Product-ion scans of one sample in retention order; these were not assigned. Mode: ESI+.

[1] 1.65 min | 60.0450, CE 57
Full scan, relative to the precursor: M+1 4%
60.0450 100
60.0814 2

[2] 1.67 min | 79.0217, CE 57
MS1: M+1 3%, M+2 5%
61.0112 23
62.0190 7
62.9905 4
63.9983 100
79.0217 92

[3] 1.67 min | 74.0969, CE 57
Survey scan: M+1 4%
56.0502 1
57.0343 1
57.0704 12
74.0969 100

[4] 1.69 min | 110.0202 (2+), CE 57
55.0296 13
62.3270 12
75.8570 11
82.0656 23
87.0045 100
97.0706 12
113.9637 49
117.3558 12
129.5219 13
131.9751 29
159.7195 10
162.5468 12
165.4030 10
191.5773 11

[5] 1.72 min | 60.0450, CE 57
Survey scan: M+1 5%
60.0450 100
60.0814 31

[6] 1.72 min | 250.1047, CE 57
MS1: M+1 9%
114.0665 100
207.9920 4

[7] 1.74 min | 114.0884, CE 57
72.0448 18
86.0717 100
104.0821 19

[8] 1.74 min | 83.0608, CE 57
55.0548 1
56.0501 10
83.0608 100

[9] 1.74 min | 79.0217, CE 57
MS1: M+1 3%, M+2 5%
61.0112 24
62.0191 7
62.9905 4
63.9983 100
79.0217 90

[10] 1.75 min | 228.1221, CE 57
114.0665 100
115.0703 75

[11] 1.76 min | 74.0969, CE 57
56.0501 2
57.0705 4
74.0969 100

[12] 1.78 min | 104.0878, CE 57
58.0657 22
59.0734 5
60.0813 100

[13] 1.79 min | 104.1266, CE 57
58.0657 23
59.0736 4
60.0813 100

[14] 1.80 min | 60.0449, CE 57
60.0450 100
60.0643 13
60.0814 20

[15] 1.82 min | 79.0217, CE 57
61.0112 23
62.0190 8
62.9905 4
63.9983 100
79.0217 93

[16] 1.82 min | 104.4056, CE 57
58.0657 20
59.0736 3
60.0814 100

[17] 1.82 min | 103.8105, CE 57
58.0657 23
59.0736 5
60.0814 100

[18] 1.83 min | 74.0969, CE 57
56.0502 2
57.0342 1
57.0706 2
67.4308 1
74.0970 100

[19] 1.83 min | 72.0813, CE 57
53.0392 1
55.0548 14
56.0501 1
57.0579 6
72.0813 100

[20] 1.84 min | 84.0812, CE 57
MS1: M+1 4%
55.0549 3
56.0501 29
67.0548 3
84.0813 100

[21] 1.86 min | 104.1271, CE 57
58.0658 20
59.0736 4
60.0814 100

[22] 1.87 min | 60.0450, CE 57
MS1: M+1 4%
60.0450 100
60.0643 35
60.0814 6

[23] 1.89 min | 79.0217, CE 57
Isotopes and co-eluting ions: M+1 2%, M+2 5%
61.0112 24
62.0190 7
62.9906 3
63.9983 100
79.0217 95

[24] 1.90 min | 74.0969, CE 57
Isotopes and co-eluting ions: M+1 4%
56.0500 2
57.0341 1
57.0705 2
74.0970 100

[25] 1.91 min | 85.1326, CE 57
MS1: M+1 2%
68.0503 100

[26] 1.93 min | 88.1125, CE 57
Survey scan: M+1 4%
53.0392 22
60.0812 3
70.0656 23
71.0497 30
88.1125 100

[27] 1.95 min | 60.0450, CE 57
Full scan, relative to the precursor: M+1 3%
60.0450 100
60.0582 23
60.0643 68

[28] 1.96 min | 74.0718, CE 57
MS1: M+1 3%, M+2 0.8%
57.0453 100
74.0718 36

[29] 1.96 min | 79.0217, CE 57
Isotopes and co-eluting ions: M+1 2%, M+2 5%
61.0112 22
62.0190 7
62.9905 4
63.9983 100
79.0217 97

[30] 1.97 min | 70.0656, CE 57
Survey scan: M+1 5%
68.0500 2
70.0656 100

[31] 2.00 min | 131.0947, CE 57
70.0657 43
71.0690 100
113.0910 13

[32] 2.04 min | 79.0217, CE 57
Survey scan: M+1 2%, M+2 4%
61.0112 23
62.0191 7
62.9905 3
63.9983 100
79.0217 92

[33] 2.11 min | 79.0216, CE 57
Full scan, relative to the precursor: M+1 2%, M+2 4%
61.0112 24
62.0190 8
62.9905 3
63.9983 100
79.0217 93

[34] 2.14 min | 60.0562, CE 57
60.0450 14
60.0562 100
60.0640 14

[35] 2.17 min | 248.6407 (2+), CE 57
58.0657 100
130.0647 4
135.0922 4
143.0729 11
144.0809 25
156.0807 23
156.5847 4
157.0887 5
158.0965 4
168.0811 4
201.1379 5
226.1119 16
248.6407 6
299.1540 7
301.1700 4
344.2122 6
394.1589 9
439.2150 8

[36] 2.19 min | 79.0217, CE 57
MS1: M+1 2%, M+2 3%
61.0113 23
62.0191 6
62.9905 4
63.9983 100
79.0217 95

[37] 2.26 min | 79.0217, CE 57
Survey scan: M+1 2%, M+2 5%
61.0112 22
62.0190 8
62.9905 4
63.9983 100
79.0217 94

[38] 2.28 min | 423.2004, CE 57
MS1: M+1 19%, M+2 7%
324.1320 2
423.2005 100

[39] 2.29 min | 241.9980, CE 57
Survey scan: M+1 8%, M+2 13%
58.8883 1
66.9477 1
71.0607 1
84.0814 1
85.0398 1
99.0556 2
139.9394 1
147.9632 1
183.1120 1
241.9980 100

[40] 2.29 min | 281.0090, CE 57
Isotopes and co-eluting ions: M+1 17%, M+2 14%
112.8960 1
264.1964 1
281.0089 100

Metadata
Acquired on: Thermo Q Exactive HF hybrid Orbitrap
Run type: medium control
Material: bacterial growth medium
Treatment: Sumatriptansuccinate
Medium: Brain Heart Infusion
Dose: 20 µM
Sample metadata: chromatography: HILIC; ACQUITY UPLC BEH Amide (150 x 2.1mm,1.7um)
Data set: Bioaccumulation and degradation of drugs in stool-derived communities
